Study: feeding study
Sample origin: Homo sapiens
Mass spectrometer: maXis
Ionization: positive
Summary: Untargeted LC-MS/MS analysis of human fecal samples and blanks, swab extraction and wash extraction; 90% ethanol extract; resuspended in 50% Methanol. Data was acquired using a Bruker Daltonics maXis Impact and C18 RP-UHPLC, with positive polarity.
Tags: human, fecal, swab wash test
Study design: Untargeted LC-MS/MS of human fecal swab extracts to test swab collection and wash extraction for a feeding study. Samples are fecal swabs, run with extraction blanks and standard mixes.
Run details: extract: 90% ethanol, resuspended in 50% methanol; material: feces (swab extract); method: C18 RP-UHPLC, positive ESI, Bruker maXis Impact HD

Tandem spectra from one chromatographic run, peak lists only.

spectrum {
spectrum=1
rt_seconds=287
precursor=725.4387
87.046 6
89.062 55
102.070 7
103.041 4
117.093 5
124.084 8
131.072 9
133.089 100
134.093 6
144.080 36
146.098 5
155.102 9
166.093 24
175.100 6
177.117 49
178.118 6
188.107 12
221.143 15
265.170 6
721.908 7
722.407 12
722.910 9
}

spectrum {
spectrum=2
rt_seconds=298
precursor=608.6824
73.027 16
80.052 15
87.042 14
89.057 71
90.061 3
102.065 33
111.070 4
113.056 3
117.087 4
124.077 33
131.066 6
133.082 100
134.085 6
144.072 5
146.089 12
155.094 10
166.085 4
175.091 4
177.107 37
178.111 3
180.097 5
221.131 6
}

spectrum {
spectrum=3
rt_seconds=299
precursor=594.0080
73.026 14
80.052 16
87.042 14
89.057 73
90.061 4
102.064 38
103.036 3
111.069 4
117.087 4
124.077 33
131.067 5
133.082 100
134.086 6
144.073 7
146.089 11
155.094 9
166.085 6
175.091 4
177.107 39
178.110 4
221.131 5
343.155 7
}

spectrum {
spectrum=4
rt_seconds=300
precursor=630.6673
73.024 9
80.050 8
87.039 11
89.055 66
102.062 21
124.073 23
133.078 100
134.082 7
144.068 23
146.085 14
155.090 6
166.081 14
177.102 51
188.092 6
221.126 13
393.187 7
437.210 7
481.234 6
525.257 6
613.306 6
628.642 8
628.977 7
}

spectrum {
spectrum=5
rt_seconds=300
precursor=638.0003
73.025 10
80.050 10
87.039 11
89.055 55
102.062 25
111.066 3
113.053 3
117.084 4
124.074 29
131.062 6
133.078 100
134.082 6
144.069 10
146.085 13
155.090 12
166.080 9
168.097 3
175.086 5
177.102 43
178.105 4
188.092 5
221.126 9
}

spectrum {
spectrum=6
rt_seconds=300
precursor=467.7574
58.041 3
73.025 48
80.050 20
87.039 20
89.055 100
90.059 6
102.062 34
111.066 4
115.069 4
124.074 25
131.061 4
133.078 90
134.081 6
137.055 2
144.069 3
146.085 6
155.090 4
175.086 3
177.102 26
221.127 3
301.137 22
302.140 3
}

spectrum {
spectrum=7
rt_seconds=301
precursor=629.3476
73.025 9
80.050 9
87.039 11
89.055 64
102.062 23
124.073 25
131.062 7
133.078 100
134.081 7
144.069 20
146.085 15
155.090 9
166.080 14
168.098 6
177.102 50
221.125 14
393.185 7
437.209 6
481.233 6
525.256 6
569.280 6
613.304 7
}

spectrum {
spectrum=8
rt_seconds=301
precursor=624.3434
73.024 16
80.050 12
87.039 13
89.055 67
90.058 4
102.062 34
111.067 4
117.084 4
124.073 31
131.062 5
133.078 96
134.081 7
144.068 5
146.085 12
155.090 10
166.080 5
177.102 37
221.126 6
477.961 5
539.975 12
557.985 4
621.992 100
}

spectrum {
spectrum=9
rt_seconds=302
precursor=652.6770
73.023 12
80.049 12
87.038 12
89.053 62
102.060 28
111.065 3
113.051 3
117.082 5
124.071 29
131.060 6
133.076 100
134.079 6
144.066 8
146.083 13
155.087 12
166.078 6
168.094 3
175.083 4
177.099 42
178.102 3
188.089 3
221.122 8
}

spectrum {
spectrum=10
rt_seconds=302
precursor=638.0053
73.023 13
80.049 15
87.038 13
89.053 65
90.056 3
102.060 32
111.065 5
115.066 3
117.083 5
124.072 35
131.060 5
133.076 100
134.079 7
144.066 4
146.083 13
155.087 14
166.078 4
168.095 3
175.084 4
177.099 38
178.102 3
221.122 7
}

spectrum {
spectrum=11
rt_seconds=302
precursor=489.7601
73.023 40
80.049 20
87.038 20
89.053 98
90.057 5
102.060 39
111.065 5
113.051 3
115.067 3
117.082 3
124.071 32
131.060 5
133.076 100
134.079 6
146.083 9
155.087 6
174.059 3
175.083 3
177.099 32
178.103 3
221.122 5
437.202 2
}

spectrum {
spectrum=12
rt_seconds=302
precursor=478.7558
58.040 3
73.023 44
80.049 21
87.038 18
89.053 100
90.056 6
102.060 34
113.052 3
115.067 4
117.084 3
124.072 28
131.061 4
133.076 90
134.080 7
144.065 3
146.083 10
155.088 4
174.059 3
177.099 25
178.104 3
221.122 4
233.052 3
}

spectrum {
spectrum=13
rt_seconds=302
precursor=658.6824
73.023 8
80.049 7
87.038 12
89.053 65
102.060 21
124.071 22
131.060 7
133.076 100
134.080 7
144.066 23
146.083 14
155.087 8
166.078 15
168.094 6
177.099 55
188.089 8
221.122 14
393.181 6
437.203 6
481.228 6
525.249 5
613.295 5
}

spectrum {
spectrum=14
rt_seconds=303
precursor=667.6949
73.024 14
80.050 13
87.039 14
89.054 68
90.058 3
102.061 31
111.066 3
113.053 3
117.083 5
124.073 31
131.062 6
133.077 100
134.081 7
144.068 7
146.085 14
155.089 12
166.080 5
168.097 3
175.085 4
177.101 42
178.105 4
221.124 8
}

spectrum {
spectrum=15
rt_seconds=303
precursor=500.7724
73.024 39
80.050 21
87.039 18
89.054 98
90.058 4
102.061 40
111.066 5
115.068 4
117.084 3
124.073 31
131.061 5
133.077 100
134.081 7
144.067 3
146.084 10
155.090 6
159.092 2
175.085 3
177.101 34
178.104 4
221.124 5
481.233 2
}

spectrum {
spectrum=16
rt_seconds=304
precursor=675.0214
73.024 7
80.050 8
87.039 11
89.054 63
102.061 20
117.083 6
124.073 24
131.062 7
133.078 100
134.081 6
144.068 20
146.084 13
155.089 8
166.079 15
168.096 5
175.085 5
177.101 52
188.091 7
221.124 14
393.183 5
672.662 6
672.995 6
}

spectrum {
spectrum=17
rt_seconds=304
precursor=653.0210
73.024 10
80.050 12
87.039 11
89.054 60
90.058 3
102.061 29
111.066 4
113.053 4
117.083 4
124.073 30
131.062 7
133.078 100
134.081 7
144.068 8
146.085 14
155.089 11
166.079 7
168.097 4
175.085 5
177.101 41
188.091 5
221.124 10
}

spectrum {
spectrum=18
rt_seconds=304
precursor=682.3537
73.024 11
80.050 10
87.039 12
89.054 59
102.061 29
111.066 3
117.083 5
124.073 31
131.062 5
133.077 100
134.081 7
144.068 7
146.084 13
155.089 12
166.079 6
168.096 4
175.085 5
177.101 42
178.104 4
188.091 3
199.113 3
221.124 8
}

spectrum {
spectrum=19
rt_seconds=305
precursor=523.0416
73.025 33
80.051 18
87.040 17
89.056 90
90.059 5
102.063 36
111.068 4
115.070 3
117.085 4
124.075 30
131.064 5
133.079 100
134.083 7
144.070 4
146.086 11
155.091 6
159.094 3
168.098 3
175.088 3
177.104 37
178.107 3
221.128 6
}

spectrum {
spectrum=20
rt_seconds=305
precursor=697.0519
73.025 10
80.051 11
87.040 12
89.056 58
102.063 28
113.054 4
117.085 6
124.075 31
131.064 7
133.079 100
134.082 7
144.070 8
146.087 14
155.092 13
166.082 7
168.099 4
175.088 6
177.103 43
178.107 4
188.094 5
199.115 4
221.127 9
}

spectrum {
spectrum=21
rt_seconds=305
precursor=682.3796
73.025 12
80.051 12
87.040 15
89.056 66
90.059 4
102.063 29
111.067 5
117.085 6
124.075 35
131.064 6
133.079 100
134.082 8
144.070 9
146.087 15
155.091 14
166.081 6
168.099 5
175.087 5
177.103 41
178.107 4
199.116 4
221.127 9
}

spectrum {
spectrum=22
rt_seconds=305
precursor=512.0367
73.025 36
73.062 3
80.051 22
87.040 19
89.056 98
90.059 6
102.063 41
111.067 5
113.055 3
115.070 4
117.085 4
124.075 33
131.064 4
133.079 100
134.082 6
144.070 3
146.086 12
155.091 3
177.103 27
178.107 3
196.077 3
221.127 5
}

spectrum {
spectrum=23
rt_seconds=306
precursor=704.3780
73.025 7
80.051 7
87.040 12
89.056 61
102.063 21
117.085 6
124.075 22
131.064 7
133.079 100
134.083 6
144.070 24
146.087 15
155.092 10
166.082 17
168.099 6
175.088 7
177.104 55
188.094 9
221.127 16
437.215 5
702.022 7
702.356 9
}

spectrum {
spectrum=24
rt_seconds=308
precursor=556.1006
73.030 28
80.057 17
87.046 17
89.062 83
90.066 4
102.070 38
111.076 4
113.062 3
115.078 3
117.094 4
124.084 35
131.073 5
133.089 100
134.093 7
144.080 4
146.097 13
155.102 8
168.111 3
175.100 3
177.116 37
178.120 3
221.143 6
}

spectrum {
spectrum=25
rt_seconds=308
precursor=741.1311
73.031 8
80.057 10
87.046 13
89.062 54
102.070 26
113.063 4
117.094 6
124.083 28
131.073 7
133.089 100
134.092 6
144.080 8
146.097 15
155.102 14
166.094 6
168.111 5
175.100 6
177.116 43
178.119 4
188.108 4
199.130 4
221.143 10
}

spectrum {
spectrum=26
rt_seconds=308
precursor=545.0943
73.030 30
80.057 18
87.046 17
89.062 83
90.066 4
102.070 38
111.076 3
113.063 3
115.078 3
117.093 3
124.083 31
131.073 6
133.089 100
134.093 7
144.080 3
146.097 12
155.102 6
159.105 3
177.116 29
178.120 3
221.144 5
299.183 5
}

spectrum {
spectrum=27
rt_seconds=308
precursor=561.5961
73.030 25
80.057 18
87.046 15
89.062 85
102.070 36
117.094 4
124.083 33
131.073 6
133.089 100
134.092 7
144.080 11
146.097 14
155.103 6
166.094 6
168.111 5
177.116 42
221.144 8
349.191 5
393.219 6
437.246 6
481.272 6
525.301 5
}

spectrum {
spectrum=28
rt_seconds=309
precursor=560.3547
73.031 23
80.057 15
87.046 14
89.062 77
90.065 5
102.070 37
124.084 34
131.073 7
133.089 100
134.093 6
144.080 10
146.097 17
155.103 7
166.093 5
168.110 5
177.116 43
221.143 9
349.192 5
393.219 7
437.245 6
481.273 6
525.301 7
}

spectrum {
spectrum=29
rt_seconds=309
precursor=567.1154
73.031 25
80.058 17
87.047 17
89.063 82
90.067 3
102.071 39
111.077 5
115.080 3
117.095 4
124.085 37
131.075 6
133.091 100
134.094 7
144.082 4
146.099 16
155.105 9
159.107 3
168.113 3
175.102 3
177.119 37
178.122 3
221.146 5
}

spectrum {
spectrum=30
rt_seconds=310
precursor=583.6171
73.031 20
80.058 14
87.048 15
89.063 77
102.071 34
117.095 5
124.085 33
131.075 6
133.091 100
134.094 6
144.082 13
146.099 17
155.105 8
166.096 7
168.113 6
177.119 44
221.146 10
393.224 6
437.251 6
481.279 6
525.307 5
569.335 6
}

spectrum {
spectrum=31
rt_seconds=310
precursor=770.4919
73.031 7
80.058 8
87.047 12
89.063 51
102.071 23
117.095 6
124.085 26
131.075 6
133.091 100
134.094 6
144.082 7
146.099 15
155.105 14
166.096 7
168.113 5
175.102 6
177.118 46
178.122 4
188.109 4
199.133 4
221.147 11
265.174 3
}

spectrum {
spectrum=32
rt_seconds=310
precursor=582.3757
73.031 20
80.057 15
87.047 13
89.063 78
102.071 39
117.095 5
124.085 34
131.075 7
133.091 100
134.094 6
144.082 11
146.099 17
155.105 9
166.096 6
168.113 5
177.119 44
221.146 9
393.223 6
437.252 6
481.280 6
525.307 5
569.336 5
}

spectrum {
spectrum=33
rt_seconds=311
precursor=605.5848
73.026 16
80.052 13
87.041 14
89.056 71
102.064 32
117.086 5
124.076 34
131.065 7
133.081 100
134.084 6
144.071 13
146.088 16
155.093 7
166.082 9
168.100 6
177.105 44
221.130 10
393.194 5
437.218 6
481.243 5
525.267 5
569.292 5
}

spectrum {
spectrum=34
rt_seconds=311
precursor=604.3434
73.026 16
80.052 14
87.041 15
89.056 73
102.064 32
124.076 36
131.065 6
133.081 100
134.084 7
144.071 13
146.088 17
155.093 9
166.083 9
168.100 5
177.105 44
178.109 5
221.130 9
393.194 5
437.219 5
481.244 5
525.267 5
569.292 4
}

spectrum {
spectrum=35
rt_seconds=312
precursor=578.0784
73.026 21
80.052 18
87.041 17
89.056 70
90.060 4
102.064 37
111.068 5
113.055 3
115.071 4
117.087 5
124.076 38
131.065 5
133.081 100
134.083 7
144.071 5
146.088 15
155.092 8
168.100 3
175.088 3
177.105 32
178.106 3
221.130 6
}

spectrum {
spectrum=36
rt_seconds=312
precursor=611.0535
73.021 22
80.046 17
87.035 17
89.050 75
90.054 4
102.056 39
111.061 4
113.047 3
115.063 3
117.078 5
124.067 38
131.056 6
133.071 100
134.074 7
146.078 14
155.082 10
159.084 3
168.088 4
175.077 4
177.093 38
178.096 3
221.114 6
}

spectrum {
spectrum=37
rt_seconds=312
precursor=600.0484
73.021 19
80.046 18
87.035 16
89.050 74
90.053 4
102.056 40
111.061 4
113.047 3
115.062 3
117.078 4
124.067 38
131.056 5
133.071 100
134.075 6
144.061 3
146.077 14
155.082 11
168.088 4
175.077 4
177.093 38
178.096 4
221.114 6
}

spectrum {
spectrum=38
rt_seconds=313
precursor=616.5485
73.021 21
80.046 16
87.035 17
89.050 77
102.056 40
111.061 4
117.078 5
124.067 37
131.056 6
133.071 100
134.075 6
144.061 10
146.078 16
155.082 7
166.071 6
168.088 5
177.092 40
221.115 7
393.166 4
437.187 4
481.208 4
525.230 4
}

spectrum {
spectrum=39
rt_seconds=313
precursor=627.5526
73.021 17
80.046 14
87.035 16
89.050 72
102.056 36
113.047 4
117.078 5
124.067 36
131.055 6
133.071 100
134.074 6
144.061 11
146.078 17
155.082 9
166.072 7
168.088 5
177.093 44
221.114 8
393.166 4
437.187 4
481.209 4
525.229 4
}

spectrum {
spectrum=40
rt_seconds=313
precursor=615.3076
73.021 16
80.046 14
87.034 16
89.050 73
90.053 4
102.056 36
117.078 6
124.067 39
131.055 7
133.071 100
134.074 7
144.061 12
146.077 18
155.081 9
166.071 6
168.088 5
175.076 4
177.092 46
221.113 9
437.188 5
481.207 5
613.272 4
}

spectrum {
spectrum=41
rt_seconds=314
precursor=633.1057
73.025 20
80.051 17
87.040 17
89.056 74
90.059 4
102.063 40
111.068 4
113.055 4
115.070 3
117.086 5
124.075 38
131.064 6
133.080 100
134.083 7
146.087 15
155.092 11
159.095 3
168.099 4
175.088 4
177.104 38
178.108 3
221.128 6
}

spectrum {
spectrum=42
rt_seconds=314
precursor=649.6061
73.025 15
80.051 13
87.040 14
89.056 69
102.063 32
117.086 6
124.075 34
131.064 6
133.080 100
134.083 6
144.070 13
146.087 19
155.092 9
166.083 8
168.099 7
175.088 4
177.104 47
221.128 10
393.191 5
437.215 5
481.239 5
525.263 4
}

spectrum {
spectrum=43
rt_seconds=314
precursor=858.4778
73.025 5
80.051 6
87.040 13
89.056 47
102.063 21
113.055 4
117.086 7
124.075 27
131.064 8
133.080 100
134.083 7
144.070 5
146.087 18
155.092 15
166.083 4
168.099 7
175.088 7
177.104 48
178.108 4
199.116 6
221.128 12
265.152 3
}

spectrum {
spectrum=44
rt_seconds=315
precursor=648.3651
73.025 16
80.051 14
87.040 14
89.056 69
90.059 4
102.063 33
117.086 6
124.075 35
131.064 7
133.080 100
134.083 8
144.070 12
146.087 17
155.092 9
166.082 7
168.099 7
177.104 44
178.107 4
221.128 10
393.192 4
437.217 4
481.240 4
}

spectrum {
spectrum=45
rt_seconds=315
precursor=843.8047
73.026 6
80.051 9
87.040 14
89.056 49
102.063 24
111.068 3
113.054 5
115.070 3
117.085 7
124.075 34
131.064 8
133.080 100
134.082 5
144.070 4
146.087 19
155.092 14
168.100 7
175.088 6
177.104 48
178.107 4
199.116 6
221.129 12
}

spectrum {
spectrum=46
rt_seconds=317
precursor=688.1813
73.030 15
80.056 14
87.046 15
89.062 64
90.065 3
102.070 35
111.075 3
113.062 4
117.093 6
124.083 38
131.073 6
133.089 100
134.092 7
146.097 17
155.102 12
159.105 3
168.110 5
175.100 5
177.116 39
178.119 3
199.129 3
221.143 6
}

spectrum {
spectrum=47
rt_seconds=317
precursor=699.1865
73.030 13
80.056 12
87.046 13
89.062 57
102.070 32
111.075 3
113.062 3
115.077 3
117.093 6
124.083 37
131.073 7
133.088 100
134.092 7
146.097 18
155.102 14
159.105 3
168.110 5
175.100 5
177.116 41
178.119 4
199.129 3
221.143 8
}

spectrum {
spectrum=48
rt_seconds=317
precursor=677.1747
73.030 15
80.056 16
87.046 15
89.062 66
90.065 3
102.070 37
111.075 4
113.062 3
115.078 3
117.093 6
124.083 38
131.073 6
133.088 100
134.092 7
146.096 19
155.102 13
159.105 3
168.110 5
175.100 4
177.116 37
178.119 4
221.143 7
}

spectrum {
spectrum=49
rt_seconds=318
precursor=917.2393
73.030 5
80.056 7
87.046 14
89.062 50
102.069 22
113.062 4
117.093 7
124.083 29
131.073 9
133.088 100
134.092 6
146.097 19
155.102 15
159.105 4
168.110 9
175.100 8
177.116 52
178.119 5
199.129 7
219.127 3
221.143 14
265.170 4
}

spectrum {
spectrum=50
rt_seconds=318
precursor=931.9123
73.030 5
80.056 6
87.046 14
89.062 48
102.070 20
113.062 5
117.093 8
124.083 27
131.073 9
133.088 100
134.092 7
146.096 18
155.102 16
159.104 4
168.110 8
175.100 8
177.116 50
178.119 4
199.129 7
219.127 3
221.142 13
265.169 4
}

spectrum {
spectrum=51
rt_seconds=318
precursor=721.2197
73.032 14
80.058 12
87.048 15
89.064 61
102.072 33
111.078 3
113.065 4
115.081 3
117.096 6
124.086 38
131.076 7
133.092 100
134.095 7
146.100 19
155.106 14
159.109 3
168.115 6
175.104 5
177.120 41
178.124 4
199.134 3
221.148 8
}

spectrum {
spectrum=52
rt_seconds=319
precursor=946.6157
73.032 4
80.058 6
87.048 13
89.064 49
102.072 21
113.064 5
117.096 8
124.086 28
131.076 10
133.092 100
134.095 7
146.101 19
155.106 15
159.109 3
168.114 8
175.104 9
177.120 52
178.124 5
190.129 3
199.134 7
221.148 13
265.177 5
}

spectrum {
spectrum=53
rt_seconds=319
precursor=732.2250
73.032 13
80.058 12
87.048 15
89.064 59
102.072 33
111.078 3
113.065 4
115.081 3
117.096 6
124.086 38
131.076 7
133.092 100
134.095 7
146.100 20
155.106 14
159.109 3
168.115 6
175.104 6
177.120 41
178.124 4
199.134 4
221.148 7
}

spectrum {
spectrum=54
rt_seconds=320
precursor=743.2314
73.032 13
80.058 12
87.048 15
89.064 60
90.067 3
102.072 32
111.077 3
113.064 4
117.096 6
124.086 36
131.076 7
133.091 100
134.095 7
146.100 19
155.106 14
159.109 3
168.114 6
175.104 5
177.120 41
178.123 4
199.134 4
221.148 8
}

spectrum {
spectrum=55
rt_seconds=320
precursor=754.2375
73.032 11
80.058 11
87.048 14
89.064 55
102.072 30
111.078 3
113.065 4
115.080 3
117.096 7
124.086 37
131.076 7
133.091 100
134.095 7
146.100 21
155.105 15
159.108 3
168.114 6
175.104 6
177.120 42
178.123 4
199.133 4
221.147 8
}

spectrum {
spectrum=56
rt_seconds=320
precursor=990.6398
80.058 5
87.048 12
89.064 46
102.072 18
113.065 5
117.096 9
124.086 26
131.076 9
133.091 100
134.095 6
146.100 19
155.105 15
159.108 4
168.114 8
175.104 9
177.119 51
178.123 4
190.128 4
199.133 7
219.132 4
221.147 14
265.175 5
}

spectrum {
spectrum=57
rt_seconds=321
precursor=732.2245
73.032 13
80.058 14
87.048 16
89.064 60
102.072 33
111.077 3
113.064 4
115.080 3
117.096 5
124.086 40
131.076 7
133.091 100
134.095 6
146.100 20
155.105 15
159.107 3
168.114 5
175.103 5
177.120 43
178.122 4
199.134 3
221.147 9
}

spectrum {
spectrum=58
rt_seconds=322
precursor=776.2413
73.031 11
80.057 11
87.047 15
89.062 57
102.070 31
111.076 3
113.063 4
115.078 3
117.094 7
124.084 37
131.074 8
133.090 100
134.093 7
146.098 20
155.103 14
159.106 3
168.111 6
175.101 6
177.117 43
178.120 4
199.131 4
221.144 9
}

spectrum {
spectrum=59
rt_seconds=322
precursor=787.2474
73.031 10
80.057 10
87.047 14
89.062 55
102.070 30
111.076 3
113.063 4
115.078 3
117.094 7
124.084 36
131.074 8
133.090 100
134.093 7
146.098 21
155.103 15
159.106 4
168.111 7
175.101 6
177.117 44
178.120 4
199.131 5
221.144 9
}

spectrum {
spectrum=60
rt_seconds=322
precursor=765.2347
73.031 10
80.057 12
87.047 15
89.062 53
90.066 3
102.070 32
111.076 3
113.063 4
115.078 3
117.094 6
124.084 36
131.074 7
133.089 100
134.093 7
146.098 21
155.103 14
168.111 7
175.101 6
177.117 42
178.120 3
199.131 5
221.145 9
}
